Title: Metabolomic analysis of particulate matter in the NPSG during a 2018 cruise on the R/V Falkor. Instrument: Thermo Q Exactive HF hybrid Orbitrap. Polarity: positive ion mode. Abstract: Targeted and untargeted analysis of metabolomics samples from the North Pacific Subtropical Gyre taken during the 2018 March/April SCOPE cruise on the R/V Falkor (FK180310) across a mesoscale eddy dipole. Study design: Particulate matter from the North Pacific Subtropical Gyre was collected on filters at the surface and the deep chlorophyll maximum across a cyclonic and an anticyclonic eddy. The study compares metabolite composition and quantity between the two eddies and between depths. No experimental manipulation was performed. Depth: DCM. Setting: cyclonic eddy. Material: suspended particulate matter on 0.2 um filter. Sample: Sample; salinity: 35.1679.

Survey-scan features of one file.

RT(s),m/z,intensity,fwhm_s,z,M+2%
552,449.049,1.5e5,38,-,-
552,232.044,1.2e5,57,-,-
552,470.558,1.1e5,20,-,-
552,526.557,1.0e5,13,-,-
552,498.057,9.6e4,39,-,-
552,739.568,8.0e4,17,-,-
552,579.559,8.0e4,17,-,-
552,422.547,7.6e4,17,-,-
552,869.080,7.3e4,15,-,-
552,525.558,6.9e4,31,-,-
552,875.570,6.4e4,28,-,-
552,661.061,5.2e4,13,-,-
552,725.049,5.1e4,45,-,-
552,528.554,4.6e4,10,-,-
552,504.048,4.3e4,7,-,-
553,364.552,2.6e5,33,-,-
553,656.069,2.5e5,40,-,-
553,713.567,1.8e5,36,-,-
553,711.570,1.3e5,35,-,-
553,474.552,9.1e4,36,-,-
553,762.025,7.3e4,39,-,-
553,390.054,7.2e4,34,-,-
553,601.069,6.8e4,40,-,-
553,247.058,5.6e4,25,-,-
554,871.078,2.6e5,35,-,-
554,471.557,2.1e5,21,-,-
554,870.079,1.7e5,24,-,-
554,714.566,1.7e5,37,-,-
554,230.047,1.1e5,62,-,-
554,740.566,8.0e4,10,1,51
554,763.023,7.1e4,20,-,-
554,874.571,7.1e4,34,-,-
555,608.059,3.0e5,33,-,-
555,603.066,2.7e5,36,-,-
555,392.051,2.2e5,34,-,-
555,366.549,2.1e5,35,-,-
555,505.048,1.8e5,41,-,-
555,452.045,1.7e5,45,-,-
555,712.568,1.6e5,33,-,-
555,611.054,1.1e5,40,-,-
555,394.048,1.1e5,32,-,-
555,819.073,9.3e4,32,-,-
555,601.018,9.1e4,23,-,-
555,654.072,8.4e4,32,-,-
555,821.069,8.2e4,39,-,-
555,60.082,7.7e4,6,-,-
555,817.075,7.1e4,38,-,-
555,606.560,6.4e4,22,-,-
555,659.061,5.8e4,6,-,-
555,602.068,5.1e4,21,-,-
555,507.045,4.9e4,28,-,-
555,362.555,4.3e4,19,-,-
555,291.038,3.8e4,25,-,-
555,396.045,3.7e4,14,-,-
556,311.548,3.1e5,37,-,-
556,344.041,2.8e5,56,-,-
556,549.065,2.4e5,37,-,-
556,604.065,2.4e5,32,-,-
556,122.071,1.7e5,8,-,-
556,472.555,1.6e5,37,-,-
556,416.556,1.5e5,31,-,-
556,116.107,1.5e5,6,-,-
556,90.092,1.4e5,10,-,-
556,148.061,8.1e4,7,-,-
556,578.562,8.0e4,27,-,-
556,823.065,6.0e4,40,-,-
556,738.570,5.8e4,24,-,-
556,358.510,5.7e4,31,-,-
556,105.104,5.7e4,4,-,-
556,121.089,5.5e4,20,-,-
556,282.279,3.5e4,12,-,-
557,443.058,1.7e5,35,-,-
557,103.051,1.5e5,50,-,-
557,502.051,9.9e4,18,-,-
557,527.555,6.5e4,9,-,-
557,183.160,5.1e4,17,-,-
557,556.553,5.0e4,18,-,-
557,208.984,4.9e4,32,-,-
557,283.154,4.3e4,11,-,-
557,440.012,3.7e4,7,-,-
557,759.028,5.8e4,26,-,-
557,581.556,5.4e4,17,-,-
557,577.562,5.3e4,14,-,-
557,286.045,4.3e4,13,-,-
557,156.102,3.9e4,7,-,-
557,276.196,3.8e4,13,-,-
558,310.550,1.7e5,42,-,-
558,367.547,1.5e5,33,-,-
558,871.576,5.1e4,19,-,-
559,397.044,1.6e5,48,-,-
559,554.557,1.6e5,34,-,-
559,184.144,1.5e5,7,-,-
559,607.559,6.5e4,18,-,-
559,60.058,5.8e4,26,-,-
559,445.554,4.0e4,7,-,-
559,290.269,3.5e4,9,-,-
559,469.560,3.4e4,8,-,-
560,94.546,2.3e5,27,-,-
560,121.068,1.9e5,5,-,-
560,140.107,7.8e4,12,-,-
